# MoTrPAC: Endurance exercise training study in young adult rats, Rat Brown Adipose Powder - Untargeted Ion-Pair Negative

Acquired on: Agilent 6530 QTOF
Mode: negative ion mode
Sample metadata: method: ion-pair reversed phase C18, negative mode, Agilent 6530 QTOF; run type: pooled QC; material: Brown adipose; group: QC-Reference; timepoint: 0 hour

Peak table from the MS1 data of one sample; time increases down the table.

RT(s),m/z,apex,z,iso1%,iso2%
818,852.057,2.0e3,-,-,-
819,769.042,5.1e3,-,-,-
819,445.200,4.7e3,-,-,-
819,430.292,3.2e3,-,-,-
819,680.036,3.1e3,-,-,-
819,768.049,2.7e3,-,-,-
819,608.026,2.1e3,-,-,-
820,797.047,4.7e3,1,53,-
820,670.033,3.2e3,-,-,-
820,468.999,2.7e3,-,-,-
820,459.092,2.6e3,-,-,-
820,487.001,2.6e3,-,-,-
820,899.053,1.9e3,-,-,-
821,1166.696,6.6e3,-,-,-
821,359.185,4.7e3,-,-,-
821,834.052,3.0e3,-,-,-
821,702.038,2.9e3,-,-,-
821,780.051,2.7e3,-,-,-
821,800.052,2.5e3,-,-,-
821,816.058,2.3e3,-,-,-
821,832.061,2.3e3,-,-,-
821,814.053,2.1e3,-,-,-
821,846.062,1.9e3,-,-,-
822,573.007,4.5e3,-,-,-
822,623.015,4.4e3,-,-,-
822,724.044,3.5e3,-,-,-
822,714.037,3.2e3,-,-,-
822,688.042,3.1e3,-,-,-
822,634.020,3.0e3,-,-,-
822,752.043,2.9e3,-,-,-
822,782.052,2.7e3,-,-,-
822,790.056,2.6e3,-,-,-
822,840.045,2.2e3,-,-,-
822,872.060,1.9e3,-,-,-
822,981.959,1.8e3,-,-,-
823,609.015,3.8e3,-,-,-
823,738.049,3.2e3,-,-,-
823,571.018,3.0e3,-,-,-
823,764.046,2.6e3,-,-,-
823,855.059,2.3e3,-,-,-
823,491.002,2.1e3,-,-,-
823,895.069,2.0e3,-,-,-
823,463.003,1.9e3,-,-,-
824,687.019,5.1e3,-,-,-
824,601.015,3.9e3,-,-,-
824,551.006,3.0e3,-,-,-
824,804.052,2.8e3,-,-,-
824,818.059,2.6e3,-,-,-
824,700.031,2.6e3,-,-,-
824,500.250,2.5e3,-,-,-
825,868.064,5.2e3,-,-,-
825,671.020,3.4e3,-,-,-
825,807.049,3.2e3,-,-,-
825,862.057,2.3e3,-,-,-
825,503.006,2.2e3,-,-,-
825,850.058,1.9e3,-,-,-
826,713.023,4.4e3,-,-,-
826,796.497,3.4e3,-,-,-
826,708.038,3.1e3,-,-,-
826,686.035,2.8e3,-,-,-
826,826.037,2.7e3,-,-,-
826,541.001,2.5e3,-,-,-
826,580.391,2.1e3,-,-,-
826,472.249,2.0e3,-,-,-
826,870.066,2.0e3,-,-,-
826,856.058,1.9e3,-,-,-
827,141.017,5.4e3,-,-,-
827,515.314,5.0e3,-,-,-
827,525.343,4.3e3,-,-,-
827,621.361,4.1e3,-,-,-
827,782.479,3.9e3,-,-,-
827,63.993,3.2e3,-,-,-
827,581.011,2.8e3,-,-,-
827,445.303,2.7e3,-,-,-
827,824.056,2.4e3,-,-,-
827,62.987,2.3e3,-,-,-
827,684.025,2.3e3,-,-,-
827,820.053,2.3e3,-,-,-
827,495.002,2.2e3,-,-,-
827,804.525,1.8e3,-,-,-
828,633.016,3.3e3,-,-,-
828,675.023,3.2e3,-,-,-
828,774.051,2.9e3,-,-,-
828,748.039,2.6e3,-,-,-
828,750.055,2.4e3,-,-,-
828,712.412,2.4e3,-,-,-
828,844.062,2.0e3,-,-,-
828,614.020,2.0e3,-,-,-
829,525.270,7.4e3,1,37,-
829,323.186,4.7e3,-,-,-
829,751.031,3.3e3,-,-,-
829,537.009,2.8e3,-,-,-
829,487.002,2.4e3,-,-,-
829,790.046,2.2e3,-,-,-
829,786.053,2.2e3,-,-,-
829,640.025,2.1e3,-,-,-
829,871.042,1.8e3,-,-,-
830,717.028,3.4e3,-,-,-
830,808.057,2.4e3,-,-,-
830,838.054,2.4e3,-,-,-
830,626.022,2.1e3,-,-,-
830,768.057,2.1e3,-,-,-
830,811.044,1.9e3,-,-,-
830,810.058,1.9e3,-,-,-
830,939.047,1.9e3,-,-,-
830,855.042,1.8e3,-,-,-
831,498.292,3.2e3,-,-,-
831,593.012,2.7e3,-,-,-
831,813.045,2.3e3,-,-,-
831,766.042,2.3e3,-,-,-
831,579.011,2.2e3,-,-,-
831,575.005,2.1e3,-,-,-
831,750.040,2.1e3,-,-,-
831,531.001,2.0e3,-,-,-
832,496.305,5.1e3,1,41,-
832,613.015,2.9e3,-,-,-
832,757.034,2.9e3,-,-,-
832,589.010,2.6e3,-,-,-
832,832.055,2.0e3,-,-,-
832,658.039,2.0e3,-,-,-
832,553.006,1.9e3,-,-,-
833,407.280,6.2e3,-,-,-
833,514.361,3.1e3,-,-,-
833,629.012,2.7e3,-,-,-
833,1071.040,1.8e3,-,-,-
834,467.286,2.8e3,-,-,-
834,1172.072,1.8e3,-,-,-
835,953.043,5.0e3,-,-,-
835,426.261,4.1e3,-,-,-
835,391.289,3.1e3,-,-,-
835,731.022,2.3e3,-,-,-
835,758.038,2.2e3,-,-,-
835,702.030,2.1e3,-,-,-
835,609.010,2.0e3,-,-,-
835,794.048,1.9e3,-,-,-
836,473.223,3.1e3,-,-,-
836,389.308,2.9e3,-,-,-
836,826.027,2.7e3,-,-,-
836,1097.049,2.5e3,-,-,-
836,1011.037,2.0e3,-,-,-
836,1067.045,2.0e3,-,-,-
836,788.056,2.0e3,-,-,-
836,1157.060,2.0e3,-,-,-
836,730.044,1.9e3,-,-,-
836,551.009,1.9e3,-,-,-
836,468.287,1.8e3,-,-,-
836,721.030,1.8e3,-,-,-
837,1165.059,2.4e3,-,-,-
837,1007.046,2.3e3,-,-,-
837,1063.057,2.3e3,-,-,-
837,919.030,2.0e3,-,-,-
837,1013.041,1.8e3,-,-,-
837,822.047,1.8e3,-,-,-
839,1038.020,4.0e3,-,-,-
839,1181.059,2.8e3,-,-,-
839,1111.050,2.8e3,-,-,-
839,1089.042,2.7e3,-,-,-
839,1049.051,2.7e3,-,-,-
839,1129.055,2.5e3,-,-,-
839,1073.053,2.3e3,-,-,-
839,1191.063,2.3e3,-,-,-
839,1115.052,2.3e3,-,-,-
839,1117.051,2.2e3,-,-,-
839,1105.050,2.2e3,-,-,-
839,1133.052,2.2e3,-,-,-
839,1035.046,2.1e3,-,-,-
839,1043.048,2.0e3,-,-,-
839,1077.054,2.0e3,-,-,-
839,1023.048,1.9e3,-,-,-
839,1061.056,1.9e3,-,-,-
839,995.977,1.8e3,-,-,-
841,225.916,2.2e3,-,-,-
841,869.011,1.9e3,-,-,-
841,616.983,1.8e3,-,-,-
842,868.022,5.5e3,-,-,-
842,958.982,2.0e3,-,-,-
842,646.982,1.8e3,-,-,-
843,171.131,6.6e3,-,-,-
843,132.918,4.6e3,-,-,-
843,328.185,3.7e3,-,-,-
843,1187.004,3.4e3,-,-,-
843,1185.009,2.9e3,-,-,-
843,100.929,2.8e3,-,-,-
843,918.989,2.4e3,-,-,-
843,741.004,2.4e3,-,-,-
843,994.999,2.3e3,-,-,-
843,834.009,2.1e3,-,-,-
844,1108.999,3.0e3,-,-,-
844,1143.006,2.6e3,-,-,-
844,1027.004,2.6e3,-,-,-
844,1156.018,2.3e3,-,-,-
844,1086.015,2.1e3,-,-,-
844,395.133,1.8e3,-,-,-
845,1063.000,3.7e3,-,-,-
845,1151.004,3.3e3,-,-,-
845,996.992,2.8e3,-,-,-
845,1006.999,2.6e3,-,-,-
845,1003.001,2.5e3,-,-,-
845,1134.014,2.3e3,-,-,-
845,998.007,2.1e3,-,-,-
845,1010.016,2.0e3,-,-,-
846,1104.996,3.5e3,-,-,-
847,983.953,7.1e3,-,-,-
847,952.997,6.7e3,-,-,-
847,1116.998,4.0e3,-,-,-
847,1044.986,3.3e3,-,-,-
847,1137.007,3.3e3,-,-,-
847,1060.995,3.3e3,-,-,-
847,990.986,2.7e3,-,-,-
847,956.990,2.5e3,-,-,-
847,1004.990,2.5e3,-,-,-
847,938.992,2.2e3,-,-,-
847,904.989,2.1e3,-,-,-
847,126.983,2.0e3,-,-,-
847,936.992,1.9e3,-,-,-
848,978.988,3.2e3,-,-,-
848,449.311,2.8e3,-,-,-
848,930.001,2.2e3,-,-,-
848,988.004,2.1e3,-,-,-
849,1140.994,3.9e3,-,-,-
849,1118.999,3.9e3,-,-,-
849,1157.000,3.8e3,-,-,-
849,1070.995,3.7e3,-,-,-
849,1142.998,3.7e3,-,-,-
849,1131.002,3.6e3,-,-,-
849,1176.999,3.6e3,-,-,-
849,1010.988,3.5e3,-,-,-
849,1164.997,3.5e3,-,-,-
849,1092.993,3.3e3,-,-,-
849,1012.981,3.1e3,-,-,-
849,1072.984,3.1e3,-,-,-
849,1108.014,2.7e3,-,-,-
849,402.275,2.7e3,-,-,-
849,1182.005,2.7e3,-,-,-
849,1102.005,2.4e3,-,-,-
849,962.983,2.3e3,-,-,-
849,968.990,2.3e3,-,-,-
849,919.996,1.9e3,-,-,-
850,1126.998,4.3e3,-,-,-
850,1144.998,3.9e3,-,-,-
850,1096.996,3.6e3,-,-,-
850,1094.996,3.5e3,-,-,-
850,1124.998,3.4e3,-,-,-
850,1112.997,3.3e3,-,-,-
850,1042.990,3.1e3,-,-,-
850,1004.998,2.9e3,-,-,-
850,472.239,2.9e3,-,-,-
850,1016.994,2.7e3,-,-,-
850,1088.018,2.7e3,-,-,-
850,1039.183,2.5e3,-,-,-
851,471.242,7.6e3,-,-,-
851,1088.991,4.2e3,-,-,-
851,1098.997,3.7e3,-,-,-
851,1154.994,3.7e3,-,-,-
851,1167.001,3.6e3,1,83,-
851,1054.996,3.4e3,-,-,-
851,1114.996,3.2e3,-,-,-
851,1028.991,3.2e3,-,-,-
851,966.991,2.7e3,-,-,-
851,994.991,2.6e3,-,-,-
851,927.993,2.5e3,1,78,-
852,1037.984,6.7e3,-,-,-
852,1080.991,3.8e3,-,-,-
852,1175.002,3.7e3,-,-,-
852,1106.996,3.7e3,-,-,-
852,1132.999,3.6e3,-,-,-
852,1120.998,3.5e3,-,-,-
852,1181.001,3.5e3,-,-,-
852,1084.996,3.3e3,1,103,103
852,1050.001,3.2e3,1,92,-
852,1068.994,3.2e3,-,-,-
852,1018.005,2.9e3,-,-,-
852,115.916,2.9e3,-,-,-
852,1014.989,2.8e3,-,-,-
852,1044.998,2.8e3,-,-,-
852,976.990,2.7e3,-,-,-
852,944.986,2.5e3,1,80,90
852,1124.152,2.2e3,-,-,-
852,352.231,2.2e3,-,-,-
852,914.985,2.1e3,-,-,-
853,283.124,7.3e3,-,-,-
853,1161.000,3.8e3,-,-,-
853,1158.997,3.7e3,-,-,-
853,1102.995,3.7e3,-,-,-
853,467.265,3.5e3,-,-,-
853,1094.009,3.5e3,-,-,-
853,1135.000,3.5e3,-,-,-
853,1171.000,3.4e3,-,-,-
853,1090.995,3.3e3,-,-,-
853,1022.995,3.2e3,-,-,-
853,1062.991,3.0e3,-,-,-
853,295.123,2.9e3,-,-,-
853,1000.992,2.6e3,-,-,-
853,972.992,2.5e3,-,-,-
853,956.003,2.4e3,-,-,-
853,930.988,2.3e3,-,-,-
853,942.986,2.0e3,-,-,-
853,922.989,2.0e3,-,-,-
854,1108.993,4.0e3,-,-,-
854,1183.000,3.8e3,-,-,-
854,1100.996,3.8e3,-,-,-
854,1191.007,3.6e3,-,-,-
854,1058.994,3.6e3,-,-,-
854,1034.996,3.3e3,-,-,-
854,1132.013,3.2e3,-,-,-
854,1066.009,3.2e3,-,-,-
854,1024.991,3.1e3,-,-,-
854,1012.991,3.1e3,-,-,-
854,1002.987,2.9e3,-,-,-
854,978.001,2.8e3,-,-,-
854,1150.017,2.7e3,-,-,-
854,950.992,2.0e3,-,-,-
854,894.988,1.9e3,1,89,-
855,980.983,5.4e3,-,-,-
855,1153.000,3.9e3,-,-,-
855,1195.003,3.8e3,1,96,90
855,1189.001,3.7e3,-,-,-
855,1173.000,3.6e3,1,88,-
855,1193.003,3.6e3,-,-,-
855,1073.000,3.6e3,1,95,93
855,1166.003,3.3e3,-,-,-
855,1016.002,3.2e3,-,-,-
855,1066.991,3.2e3,-,-,-
855,1036.993,3.2e3,-,-,-
855,985.999,3.1e3,-,-,-
855,1020.001,3.1e3,-,-,-
855,1062.006,3.0e3,-,-,-
855,1188.012,3.0e3,-,-,-
855,1006.989,2.7e3,-,-,-
855,986.988,2.5e3,-,-,-
855,938.987,2.3e3,-,-,-
855,811.972,2.2e3,-,-,-
855,915.998,2.2e3,-,-,-
855,960.989,2.1e3,-,-,-
855,214.173,2.1e3,-,-,-
855,898.987,1.9e3,-,-,-
855,934.991,1.8e3,-,-,-
855,888.992,1.8e3,-,-,-
856,484.255,5.6e3,1,37,-
856,1038.991,3.8e3,-,-,-
856,1191.000,3.8e3,-,-,-
856,1112.007,3.8e3,-,-,-
856,1022.002,3.8e3,-,-,-
856,1162.998,3.7e3,1,93,-
856,1114.009,3.6e3,-,-,-
856,1182.014,3.6e3,-,-,-
856,1146.999,3.5e3,1,101,-
856,1082.995,3.4e3,-,-,-
856,1052.993,3.3e3,-,-,-
856,1030.991,3.1e3,1,100,92
856,961.996,2.8e3,-,-,-
856,896.959,2.6e3,-,-,-
856,941.999,2.6e3,-,-,-
856,954.991,2.5e3,-,-,-
856,940.987,2.3e3,-,-,-
856,946.995,2.1e3,-,-,-
856,915.990,1.9e3,-,-,-
856,908.979,1.9e3,-,-,-
856,892.984,1.8e3,-,-,-
856,882.986,1.8e3,-,-,-
857,231.933,7.2e3,-,-,-
857,434.267,6.8e3,-,-,-
857,1148.999,3.9e3,1,90,92
857,1140.008,3.7e3,-,-,-
857,1170.013,3.5e3,-,-,-
857,1136.011,3.5e3,-,-,-
857,1003.995,3.5e3,-,-,-
857,1046.003,3.4e3,1,84,-
857,435.270,3.4e3,-,-,-
857,990.000,3.2e3,-,-,-
857,991.999,3.1e3,1,74,94
857,1168.011,3.1e3,-,-,-
857,926.985,3.1e3,-,-,-
857,969.996,3.0e3,-,-,-
857,1023.995,3.0e3,-,-,-
857,295.214,3.0e3,-,-,-
857,1056.992,2.9e3,-,-,-
857,1064.997,2.9e3,-,-,-
857,998.992,2.9e3,-,-,-
857,964.987,2.3e3,-,-,-
857,924.003,1.9e3,-,-,-
858,1072.006,3.9e3,-,-,-
858,1180.012,3.8e3,-,-,-
858,1078.002,3.6e3,1,94,-
858,1070.005,3.6e3,-,-,-
858,1146.009,3.5e3,-,-,-
858,1116.006,3.4e3,-,-,-
858,1138.009,3.4e3,-,-,-
858,1048.999,3.3e3,-,-,-
858,1110.006,3.2e3,-,-,-
858,1096.002,3.2e3,-,-,-
858,1076.993,3.1e3,-,-,-
858,976.006,3.0e3,-,-,-
858,1026.988,2.9e3,-,-,-
858,947.997,2.9e3,1,80,87
858,468.265,2.8e3,-,-,-
858,918.981,2.7e3,-,-,-
858,1000.008,2.6e3,-,-,-
858,933.995,2.4e3,-,-,-
858,932.987,2.4e3,-,-,-
